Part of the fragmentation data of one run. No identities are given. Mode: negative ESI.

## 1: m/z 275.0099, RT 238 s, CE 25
1) 101.9407/37
2) 145.9308/27
3) 186.0222/54
4) 202.0437/55
5) 202.0788/999
6) 202.1012/107
7) 202.1075/46

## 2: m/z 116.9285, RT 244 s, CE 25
1) 73.0291/60
2) 99.9254/516
3) 116.9282/999

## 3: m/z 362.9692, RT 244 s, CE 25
1) 118.9922/33
2) 168.9893/82
3) 202.0318/26
4) 202.0444/34
5) 202.0500/74
6) 202.0788/999
7) 202.1011/108
8) 202.1074/38
9) 202.1145/24
10) 318.9798/87

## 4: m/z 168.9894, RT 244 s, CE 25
1) 51.9749/36
2) 95.8627/38
3) 125.0972/39
4) 168.9893/999

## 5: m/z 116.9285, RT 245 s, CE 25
1) 73.0291/74
2) 99.9255/511
3) 100.9256/98
4) 116.9282/999

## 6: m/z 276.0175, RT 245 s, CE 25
1) 145.9305/23
2) 150.9355/26
3) 186.0223/138
4) 202.0788/999
5) 202.1013/108
6) 202.1073/52
7) 202.8869/22
8) 230.0126/54
9) 248.0228/22

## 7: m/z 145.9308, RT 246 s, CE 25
1) 100.9331/42
2) 101.0604/80
3) 102.0557/999
4) 128.0351/528

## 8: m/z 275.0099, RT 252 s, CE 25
1) 101.9406/35
2) 145.9304/25
3) 186.0222/59
4) 202.0788/999
5) 202.1013/95
6) 202.1074/41
7) 202.1136/38
8) 202.8878/34
9) 248.0231/30

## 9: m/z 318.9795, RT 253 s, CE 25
1) 118.9923/175
2) 168.9893/361
3) 202.0788/999
4) 202.1011/115
5) 202.1075/50
6) 202.1139/31
7) 202.8888/31
8) 318.9797/344

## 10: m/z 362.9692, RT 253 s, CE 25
1) 118.9922/25
2) 168.9893/73
3) 202.0498/108
4) 202.0788/999
5) 202.1012/108
6) 202.1143/35
7) 318.9801/81

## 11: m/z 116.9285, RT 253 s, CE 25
1) 73.0291/68
2) 99.9255/524
3) 116.9282/999

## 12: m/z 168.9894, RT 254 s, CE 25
1) 55.6602/45
2) 66.1321/45
3) 87.7781/46
4) 168.9893/999

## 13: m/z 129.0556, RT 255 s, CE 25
1) 82.0295/674
2) 129.0555/999

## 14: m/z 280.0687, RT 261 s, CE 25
1) 151.0259/110
2) 202.0441/55
3) 202.0788/999
4) 202.1010/94
5) 202.1075/42
6) 202.1196/24
7) 202.8858/24

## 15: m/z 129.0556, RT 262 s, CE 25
1) 82.0294/601
2) 88.1112/398
3) 129.0555/999

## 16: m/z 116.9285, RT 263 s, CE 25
1) 73.0290/84
2) 99.0085/12
3) 99.9255/485
4) 100.9256/111
5) 116.9282/999

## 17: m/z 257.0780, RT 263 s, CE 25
1) 128.0351/31
2) 150.9359/26
3) 202.0788/999
4) 202.1011/93
5) 202.1074/45
6) 202.1135/29
7) 202.8872/53

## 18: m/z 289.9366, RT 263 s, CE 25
1) 128.0351/437
2) 145.9306/44
3) 170.0459/21
4) 200.0566/212
5) 202.0424/27
6) 202.0502/75
7) 202.0788/999
8) 202.1012/103
9) 202.1078/38
10) 202.1134/37

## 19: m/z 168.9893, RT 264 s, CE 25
1) 60.0484/38
2) 67.8993/40
3) 69.0832/41
4) 81.9528/45
5) 168.9893/999

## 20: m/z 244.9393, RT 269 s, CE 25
1) 100.9333/84
2) 128.9643/50
3) 156.9596/45
4) 172.9542/27
5) 202.0500/82
6) 202.0788/999
7) 202.1011/100
8) 202.1076/29
9) 202.1137/41
10) 202.8881/39

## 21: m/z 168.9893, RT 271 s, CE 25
1) 58.9667/45
2) 70.9271/38
3) 73.0229/41
4) 82.0297/49
5) 92.0470/43
6) 108.9769/47
7) 144.8369/50
8) 145.1195/42
9) 168.9894/999

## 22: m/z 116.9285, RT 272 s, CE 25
1) 73.0291/128
2) 99.0085/13
3) 99.9255/479
4) 116.9282/999

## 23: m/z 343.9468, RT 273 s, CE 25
1) 127.9200/32
2) 155.9513/48
3) 199.9418/21
4) 202.0058/20
5) 202.0501/70
6) 202.0788/999
7) 202.1012/94
8) 202.1074/42
9) 202.1135/35
10) 202.8879/22

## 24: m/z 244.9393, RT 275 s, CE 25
1) 100.9332/87
2) 128.9643/65
3) 156.9596/43
4) 172.9542/34
5) 200.9493/36
6) 202.0788/999
7) 202.1012/115
8) 202.1139/29
9) 202.8870/28

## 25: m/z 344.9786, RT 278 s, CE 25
1) 127.9199/20
2) 155.9513/23
3) 200.9858/22
4) 202.0500/84
5) 202.0788/999
6) 202.1010/96
7) 202.1140/21

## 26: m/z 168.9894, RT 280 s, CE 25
1) 72.8847/44
2) 77.0070/51
3) 80.0852/51
4) 80.0883/40
5) 168.9893/999

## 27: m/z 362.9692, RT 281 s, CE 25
1) 118.9923/47
2) 168.9893/120
3) 202.0381/30
4) 202.0788/999
5) 202.1012/103
6) 202.1074/38
7) 202.8875/29
8) 318.9800/122

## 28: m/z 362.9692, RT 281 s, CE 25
1) 118.9924/35
2) 168.9893/71
3) 202.0316/28
4) 202.0433/41
5) 202.0505/58
6) 202.0788/999
7) 202.1010/95
8) 202.1078/48
9) 318.9799/83

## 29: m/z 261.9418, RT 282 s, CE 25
1) 101.9406/39
2) 117.9356/80
3) 145.9308/23
4) 172.9542/149
5) 189.9572/62
6) 202.0788/999
7) 202.1010/95
8) 202.1077/42
9) 202.1198/23
10) 216.9440/125

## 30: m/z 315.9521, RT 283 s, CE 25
1) 161.9619/144
2) 171.9464/238
3) 199.9780/103
4) 200.9860/39
5) 202.0432/56
6) 202.0788/999
7) 202.1011/103
8) 202.1079/53
9) 243.9676/23
10) 315.9521/29

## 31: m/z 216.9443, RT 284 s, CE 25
1) 100.9333/26
2) 116.9282/121
3) 128.9642/131
4) 172.9542/157
5) 202.0386/43
6) 202.0424/25
7) 202.0788/999
8) 202.1011/101
9) 202.1136/39
10) 202.8882/22

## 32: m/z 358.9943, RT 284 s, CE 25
1) 150.9364/20
2) 185.9621/63
3) 202.0499/102
4) 202.0788/999
5) 202.1010/100
6) 202.1139/28
7) 202.8863/36
8) 229.9521/112
9) 358.9943/28

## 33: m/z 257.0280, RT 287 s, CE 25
1) 73.0292/25
2) 116.9283/23
3) 117.0191/274
4) 201.0709/23
5) 202.0445/47
6) 202.0500/83
7) 202.0788/999
8) 202.1011/108
9) 202.1146/20
10) 202.1188/20

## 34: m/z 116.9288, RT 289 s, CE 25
1) 73.0291/999
2) 99.0084/88
3) 99.9255/54
4) 116.9282/103

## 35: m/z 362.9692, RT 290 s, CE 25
1) 118.9921/22
2) 168.9893/82
3) 202.0499/85
4) 202.0788/999
5) 202.1010/92
6) 202.1139/27
7) 318.9800/93

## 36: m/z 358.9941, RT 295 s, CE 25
1) 185.9621/68
2) 202.0384/29
3) 202.0788/999
4) 202.1012/102
5) 202.1074/45
6) 202.1135/26
7) 229.9520/142
8) 358.9951/27

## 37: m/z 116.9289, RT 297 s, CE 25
1) 73.0291/999
2) 99.0084/94
3) 99.9254/45
4) 116.9282/84

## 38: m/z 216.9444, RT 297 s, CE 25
1) 100.9332/49
2) 116.9282/196
3) 128.9643/144
4) 154.9442/24
5) 172.9542/141
6) 201.0705/23
7) 202.0788/999
8) 202.1011/98
9) 202.1075/64
10) 216.9447/25

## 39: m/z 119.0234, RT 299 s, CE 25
1) 73.0291/562
2) 74.0324/999
3) 75.0084/42
4) 75.0333/206
5) 75.0358/44
6) 78.0200/34
7) 100.0119/83
8) 100.9256/110
9) 101.9238/49
10) 119.0232/153

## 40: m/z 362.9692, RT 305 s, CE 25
1) 118.9923/32
2) 168.9893/117
3) 202.0448/36
4) 202.0499/77
5) 202.0788/999
6) 202.1013/102
7) 202.8885/34
8) 318.9799/132

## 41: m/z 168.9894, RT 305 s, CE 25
1) 51.2440/34
2) 63.5696/38
3) 90.7378/36
4) 99.7901/35
5) 101.3152/44
6) 150.9379/78
7) 151.2721/37
8) 157.3631/40
9) 168.9893/999

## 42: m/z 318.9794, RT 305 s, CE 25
1) 118.9924/167
2) 168.9894/382
3) 201.0714/24
4) 202.0433/49
5) 202.0788/999
6) 202.1010/100
7) 202.1078/59
8) 202.8893/26
9) 318.9796/225

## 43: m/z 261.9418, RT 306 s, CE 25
1) 103.9199/37
2) 117.9356/101
3) 172.9542/161
4) 189.9570/85
5) 202.0443/39
6) 202.0788/999
7) 202.1010/93
8) 202.1076/49
9) 202.8878/26
10) 216.9443/137

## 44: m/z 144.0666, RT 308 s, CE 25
1) 56.2600/237
2) 56.9159/262
3) 65.6381/308
4) 70.3725/236
5) 71.5941/239
6) 82.7384/263
7) 95.6405/253
8) 119.3512/269
9) 134.5334/261
10) 144.0664/999

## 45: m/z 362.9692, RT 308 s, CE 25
1) 118.9922/28
2) 168.9893/84
3) 202.0438/55
4) 202.0788/999
5) 202.1012/95
6) 202.1076/56
7) 318.9803/58

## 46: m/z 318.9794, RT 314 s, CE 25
1) 118.9923/155
2) 168.9893/376
3) 202.0788/999
4) 202.1013/129
5) 202.1074/46
6) 202.1136/45
7) 202.8884/23
8) 318.9797/271

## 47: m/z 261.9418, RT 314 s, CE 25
1) 101.9407/30
2) 117.9356/108
3) 171.9463/32
4) 172.9542/186
5) 173.8710/25
6) 189.9570/86
7) 202.0788/999
8) 202.1013/101
9) 202.1073/42
10) 216.9442/176

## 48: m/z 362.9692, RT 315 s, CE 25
1) 118.9923/35
2) 168.9893/145
3) 202.0432/45
4) 202.0788/999
5) 202.1010/93
6) 202.1079/50
7) 318.9800/134

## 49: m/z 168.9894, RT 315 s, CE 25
1) 65.9044/49
2) 100.0294/43
3) 102.1345/49
4) 125.9982/49
5) 128.8386/41
6) 168.9893/999

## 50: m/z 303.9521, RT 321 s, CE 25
1) 169.9672/27
2) 202.0440/45
3) 202.0788/999
4) 202.1011/97
5) 202.1074/49
6) 202.8874/22
7) 213.9574/27

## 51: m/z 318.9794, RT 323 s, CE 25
1) 118.9924/172
2) 168.9894/373
3) 201.0709/20
4) 202.0434/72
5) 202.0788/999
6) 202.1012/103
7) 202.1078/49
8) 202.1202/20
9) 318.9796/233

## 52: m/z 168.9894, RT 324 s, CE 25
1) 59.9707/44
2) 80.9117/52
3) 150.9389/74
4) 168.9893/999

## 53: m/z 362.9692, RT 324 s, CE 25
1) 118.9923/40
2) 168.9893/123
3) 202.0788/999
4) 202.1012/93
5) 202.1074/48
6) 202.8875/31
7) 318.9800/108

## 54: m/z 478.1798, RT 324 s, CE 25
1) 116.0173/188
2) 202.0436/46
3) 202.0788/999
4) 202.0960/136
5) 202.1006/113
6) 202.1075/57
7) 366.2148/88
8) 398.1866/52
9) 432.1748/316
10) 433.1775/60

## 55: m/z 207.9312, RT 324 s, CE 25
1) 101.9406/51
2) 117.9356/22
3) 145.9308/32
4) 202.0385/40
5) 202.0427/35
6) 202.0788/999
7) 202.1013/98
8) 202.1074/42
9) 202.1135/45
10) 202.8897/32

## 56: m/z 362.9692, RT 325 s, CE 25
1) 118.9923/32
2) 168.9893/104
3) 202.0500/88
4) 202.0788/999
5) 202.1012/108
6) 202.1140/37
7) 318.9801/84

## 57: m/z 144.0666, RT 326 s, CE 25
1) 59.1473/185
2) 59.2816/221
3) 61.9852/201
4) 69.8293/198
5) 76.8477/221
6) 91.1730/199
7) 118.2851/196
8) 144.0665/999

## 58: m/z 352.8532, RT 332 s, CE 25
1) 102.9485/31
2) 146.9385/41
3) 174.8785/28
4) 202.0499/103
5) 202.0788/999
6) 202.1011/92
7) 202.1077/26
8) 202.1140/42

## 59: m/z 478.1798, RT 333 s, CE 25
1) 116.0173/200
2) 202.0433/49
3) 202.0788/999
4) 202.1009/80
5) 202.1079/56
6) 315.1505/40
7) 366.2152/59
8) 398.1873/42
9) 432.1753/153
10) 433.1786/22

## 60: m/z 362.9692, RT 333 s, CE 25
1) 118.9922/52
2) 168.9893/143
3) 202.0499/113
4) 202.0788/999
5) 202.1012/104
6) 202.1077/25
7) 202.1139/39
8) 318.9799/105

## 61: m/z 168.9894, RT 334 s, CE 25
1) 77.8739/44
2) 88.1214/44
3) 100.9542/49
4) 146.0481/46
5) 155.1160/48
6) 164.1810/60
7) 168.9893/999

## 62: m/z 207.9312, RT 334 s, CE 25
1) 101.9406/72
2) 117.9356/28
3) 145.9308/42
4) 150.9346/27
5) 150.9428/22
6) 202.0499/110
7) 202.0788/999
8) 202.1012/112
9) 202.1140/30
10) 202.8861/21

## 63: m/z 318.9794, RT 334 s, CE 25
1) 118.9923/157
2) 168.9893/385
3) 202.0788/999
4) 202.1007/100
5) 202.1075/50
6) 202.1141/27
7) 202.8874/23
8) 318.9797/308

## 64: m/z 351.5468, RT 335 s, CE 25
1) 202.0497/85
2) 202.0788/999
3) 202.1013/97
4) 202.1072/39
5) 202.1146/38
6) 202.8896/35

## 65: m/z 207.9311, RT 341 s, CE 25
1) 101.9407/54
2) 117.9355/26
3) 145.9306/47
4) 202.0499/75
5) 202.0788/999
6) 202.1009/91
7) 202.1075/44
8) 202.8874/26

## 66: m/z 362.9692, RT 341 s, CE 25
1) 118.9923/26
2) 168.9893/87
3) 202.0498/91
4) 202.0788/999
5) 202.1012/97
6) 202.1144/26
7) 202.8890/36
8) 318.9799/79

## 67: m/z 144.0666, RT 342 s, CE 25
1) 76.8793/319
2) 128.9021/313
3) 144.0664/999

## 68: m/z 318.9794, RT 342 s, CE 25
1) 118.9923/143
2) 168.9893/325
3) 202.0499/100
4) 202.0788/999
5) 202.1012/107
6) 202.1140/26
7) 202.8880/27
8) 318.9800/247

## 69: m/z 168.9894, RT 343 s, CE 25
1) 75.9696/50
2) 84.8753/44
3) 143.1609/52
4) 168.9893/999

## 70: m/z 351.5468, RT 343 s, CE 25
1) 202.0443/55
2) 202.0500/69
3) 202.0788/999
4) 202.1011/101
5) 202.1074/42
6) 202.1198/21

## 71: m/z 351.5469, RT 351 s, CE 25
1) 202.0384/32
2) 202.0432/27
3) 202.0501/76
4) 202.0788/999
5) 202.1012/101
6) 202.1074/35
7) 202.1131/27
8) 202.8862/30

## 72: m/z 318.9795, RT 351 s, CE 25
1) 118.9923/149
2) 168.9893/330
3) 202.0383/27
4) 202.0501/90
5) 202.0788/999
6) 202.1010/95
7) 202.1078/34
8) 202.1134/26
9) 318.9800/247

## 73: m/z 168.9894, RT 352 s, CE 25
1) 52.3850/34
2) 66.7824/39
3) 71.6104/37
4) 81.8187/41
5) 87.0629/38
6) 97.4695/40
7) 101.5538/42
8) 119.4839/43
9) 133.7469/45
10) 168.9893/999

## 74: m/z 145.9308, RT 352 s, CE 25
1) 80.0773/341
2) 83.0498/436
3) 83.9116/297
4) 101.0242/403
5) 101.0607/350
6) 102.0557/999
7) 128.0351/566

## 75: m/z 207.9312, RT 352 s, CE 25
1) 101.9407/77
2) 117.9357/36
3) 145.9306/53
4) 202.0788/999
5) 202.1012/105
6) 202.1074/41

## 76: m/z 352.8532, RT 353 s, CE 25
1) 102.9484/42
2) 146.9385/74
3) 174.8787/34
4) 201.0709/20
5) 202.0788/999
6) 202.1012/111
7) 202.1073/49
8) 218.8684/36

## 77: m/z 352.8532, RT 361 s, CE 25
1) 102.9484/42
2) 146.9384/54
3) 174.8788/36
4) 202.0069/22
5) 202.0501/76
6) 202.0788/999
7) 202.1013/102
8) 202.1075/37
9) 202.1135/34
10) 218.8683/42

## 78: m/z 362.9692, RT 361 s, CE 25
1) 118.9923/37
2) 168.9893/127
3) 202.0501/83
4) 202.0788/999
5) 202.1012/108
6) 202.1077/27
7) 202.1139/41
8) 318.9800/117

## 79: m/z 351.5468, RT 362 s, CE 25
1) 201.0708/22
2) 202.0384/42
3) 202.0788/999
4) 202.1012/100
5) 202.1136/34
6) 202.8866/27

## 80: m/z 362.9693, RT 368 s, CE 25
1) 118.9923/44
2) 168.9893/115
3) 202.0441/42
4) 202.0788/999
5) 202.1012/102
6) 202.1073/51
7) 202.1197/26
8) 202.8870/32
9) 318.9799/105

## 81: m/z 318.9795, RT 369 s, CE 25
1) 118.9923/156
2) 168.9893/345
3) 202.0443/52
4) 202.0500/59
5) 202.0788/999
6) 202.1012/104
7) 202.1074/48
8) 202.8867/21
9) 318.9800/251

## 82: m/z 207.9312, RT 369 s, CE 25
1) 101.9407/44
2) 117.9356/31
3) 145.9305/39
4) 150.9398/24
5) 202.0446/36
6) 202.0499/90
7) 202.0788/999
8) 202.1009/83

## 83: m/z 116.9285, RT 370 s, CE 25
1) 73.0291/295
2) 99.0084/26
3) 99.9255/516
4) 116.9282/999

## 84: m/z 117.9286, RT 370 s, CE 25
1) 73.0291/605
2) 74.0326/31
3) 88.1257/20
4) 99.0086/39
5) 99.9255/999
6) 100.9256/164
7) 117.9284/472

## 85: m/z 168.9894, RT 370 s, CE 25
1) 64.9876/44
2) 87.1113/58
3) 147.9602/54
4) 164.0576/47
5) 168.9893/999

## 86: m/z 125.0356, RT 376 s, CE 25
1) 56.2534/137
2) 59.2791/129
3) 67.0379/134
4) 82.3930/121
5) 105.3714/116
6) 125.0354/999

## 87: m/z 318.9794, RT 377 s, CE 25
1) 118.9923/140
2) 168.9893/377
3) 202.0788/999
4) 202.1010/105
5) 202.1074/49
6) 202.1143/40
7) 202.8890/24
8) 318.9797/250

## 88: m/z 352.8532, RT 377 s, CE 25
1) 102.9484/29
2) 146.9385/57
3) 174.8787/30
4) 202.0448/28
5) 202.0497/94
6) 202.0788/999
7) 202.1010/92
8) 202.1146/30
9) 202.8888/39
10) 218.8691/38

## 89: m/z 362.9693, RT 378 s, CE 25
1) 118.9923/31
2) 168.9893/119
3) 201.0713/20
4) 202.0499/69
5) 202.0788/999
6) 202.1011/90
7) 202.1145/26
8) 318.9800/101

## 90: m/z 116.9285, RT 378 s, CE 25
1) 73.0291/288
2) 99.0085/22
3) 99.9255/508
4) 116.9282/999

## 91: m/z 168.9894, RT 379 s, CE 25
1) 60.1677/40
2) 61.9925/43
3) 64.1585/44
4) 72.3233/42
5) 73.7885/41
6) 79.6188/44
7) 93.4397/50
8) 122.1682/44
9) 168.9893/999

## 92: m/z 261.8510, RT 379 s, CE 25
1) 99.9255/37
2) 117.9356/27
3) 172.9542/51
4) 173.8713/73
5) 191.8816/32
6) 202.0198/23
7) 202.0505/70
8) 202.0788/999
9) 202.1011/90
10) 216.9442/38

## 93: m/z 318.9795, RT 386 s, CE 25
1) 118.9923/144
2) 168.9893/364
3) 202.0788/999
4) 202.0960/126
5) 202.1010/102
6) 202.1074/58
7) 202.1136/35
8) 318.9797/223

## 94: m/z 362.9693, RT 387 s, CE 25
1) 118.9922/30
2) 150.9349/21
3) 168.9893/94
4) 202.0387/37
5) 202.0431/39
6) 202.0788/999
7) 202.1011/93
8) 202.1078/47
9) 202.8889/30
10) 318.9801/84

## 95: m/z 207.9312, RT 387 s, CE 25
1) 101.9406/52
2) 117.9359/29
3) 145.9308/32
4) 202.0426/24
5) 202.0504/79
6) 202.0788/999
7) 202.1011/98
8) 202.1075/34
9) 202.1135/36
10) 202.8879/22

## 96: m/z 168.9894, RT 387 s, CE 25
1) 75.0226/42
2) 125.9845/47
3) 137.0368/50
4) 168.9893/999

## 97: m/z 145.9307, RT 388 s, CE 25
1) 91.0923/366
2) 102.0557/999
3) 102.9485/736
4) 115.9886/364

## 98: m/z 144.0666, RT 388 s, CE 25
1) 52.9120/227
2) 81.0943/252
3) 86.9427/239
4) 100.0766/289
5) 100.9332/386
6) 115.8768/240
7) 122.9892/298
8) 144.0665/999

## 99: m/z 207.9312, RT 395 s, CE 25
1) 101.9407/67
2) 117.9356/30
3) 145.9304/49
4) 202.0788/999
5) 202.1011/104
6) 202.1075/58

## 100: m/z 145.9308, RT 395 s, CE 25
1) 56.0154/632
2) 58.9585/963
3) 59.0134/867
4) 102.0558/875
5) 102.9485/999
6) 125.1111/841
7) 140.8326/721

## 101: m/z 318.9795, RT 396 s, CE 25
1) 118.9922/141
2) 168.9893/335
3) 202.0444/50
4) 202.0788/999
5) 202.1011/105
6) 202.1074/40
7) 202.8867/23
8) 318.9799/225

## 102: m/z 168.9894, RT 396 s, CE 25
1) 72.0400/35
2) 116.9053/43
3) 125.0200/33
4) 150.9058/39
5) 150.9400/69
6) 155.1492/33
7) 168.9893/999

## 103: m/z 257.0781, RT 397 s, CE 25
1) 167.0461/116
2) 197.0566/26
3) 202.0380/33
4) 202.0500/85
5) 202.0788/999
6) 202.1011/115
7) 202.8885/28

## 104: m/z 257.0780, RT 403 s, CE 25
1) 167.0461/207
2) 197.0565/20
3) 202.0388/42
4) 202.0502/88
5) 202.0788/999
6) 202.1011/100
7) 202.1076/36
8) 202.1135/37
9) 257.0779/28

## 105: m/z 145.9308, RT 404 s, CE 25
1) 83.0498/483
2) 100.9336/407
3) 101.0606/558
4) 102.0557/999
5) 120.9852/307

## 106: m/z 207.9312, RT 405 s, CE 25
1) 101.9406/67
2) 117.9357/45
3) 145.9307/39
4) 150.9342/21
5) 150.9424/22
6) 202.0442/64
7) 202.0788/999
8) 202.1010/86
9) 202.1076/48
10) 202.1195/27

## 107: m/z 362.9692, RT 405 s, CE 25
1) 118.9923/52
2) 168.9893/136
3) 202.0438/55
4) 202.0788/999
5) 202.1011/99
6) 202.1076/60
7) 318.9800/131

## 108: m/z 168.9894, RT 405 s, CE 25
1) 53.4660/45
2) 57.1646/48
3) 66.0933/43
4) 70.2548/53
5) 87.3786/44
6) 87.8564/44
7) 114.4049/54
8) 150.9381/100
9) 168.9893/999

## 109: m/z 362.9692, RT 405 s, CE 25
1) 118.9923/32
2) 168.9893/100
3) 202.0788/999
4) 202.1013/90
5) 202.1077/50
6) 318.9802/87

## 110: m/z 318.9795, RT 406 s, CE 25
1) 118.9923/155
2) 168.9893/386
3) 202.0437/63
4) 202.0788/999
5) 202.1012/121
6) 202.1075/67
7) 202.1198/31
8) 318.9797/267

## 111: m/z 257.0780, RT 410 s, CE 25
1) 167.0461/178
2) 197.0566/23
3) 202.0386/35
4) 202.0788/999
5) 202.1011/94
6) 202.1077/28
7) 202.1136/39
8) 202.8876/21
9) 257.0775/23

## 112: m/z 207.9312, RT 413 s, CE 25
1) 101.9406/58
2) 145.9307/38
3) 201.0704/23
4) 202.0384/48
5) 202.0788/999
6) 202.1012/98
7) 202.1139/32
8) 202.8886/31

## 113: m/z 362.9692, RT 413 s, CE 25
1) 118.9924/33
2) 168.9893/78
3) 202.0428/25
4) 202.0501/69
5) 202.0788/999
6) 202.1013/99
7) 202.1073/43
8) 202.1135/34
9) 318.9802/69

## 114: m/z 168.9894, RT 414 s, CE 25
1) 98.0567/39
2) 120.0556/41
3) 150.9377/73
4) 168.9893/999

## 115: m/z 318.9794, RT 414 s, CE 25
1) 118.9923/140
2) 168.9893/416
3) 202.0788/999
4) 202.1009/114
5) 202.1074/51
6) 202.1137/34
7) 202.8872/20
8) 318.9796/229

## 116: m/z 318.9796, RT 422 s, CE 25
1) 118.9924/130
2) 168.9894/347
3) 201.0710/22
4) 202.0436/61
5) 202.0788/999
6) 202.1010/98
7) 202.1079/56
8) 318.9796/238

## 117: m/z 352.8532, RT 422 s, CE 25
1) 102.9485/53
2) 146.9385/61
3) 174.8787/31
4) 190.9285/22
5) 202.0788/999
6) 202.1011/94
7) 202.1077/53
8) 218.8687/30
9) 236.8791/22

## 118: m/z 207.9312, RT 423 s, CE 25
1) 101.9406/73
2) 117.9356/41
3) 145.9305/45
4) 150.9396/22
5) 202.0788/999
6) 202.1011/91
7) 202.1075/44

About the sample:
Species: Homo sapiens
MS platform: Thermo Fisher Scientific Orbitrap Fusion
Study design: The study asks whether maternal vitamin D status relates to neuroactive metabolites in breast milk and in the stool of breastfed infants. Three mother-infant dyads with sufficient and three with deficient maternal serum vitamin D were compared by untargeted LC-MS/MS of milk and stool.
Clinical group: maternal vitamin D sufficient (25-D >45 ng/mL)
Extract: methanol
Material: infant stool
Sample: chromatography: Reversed phase; Phenomenex Luna C18 (100 mm x 1 mm, 3-micron, 100 angstrom Pore); sample source: Infant Stool MS Ionization
Title: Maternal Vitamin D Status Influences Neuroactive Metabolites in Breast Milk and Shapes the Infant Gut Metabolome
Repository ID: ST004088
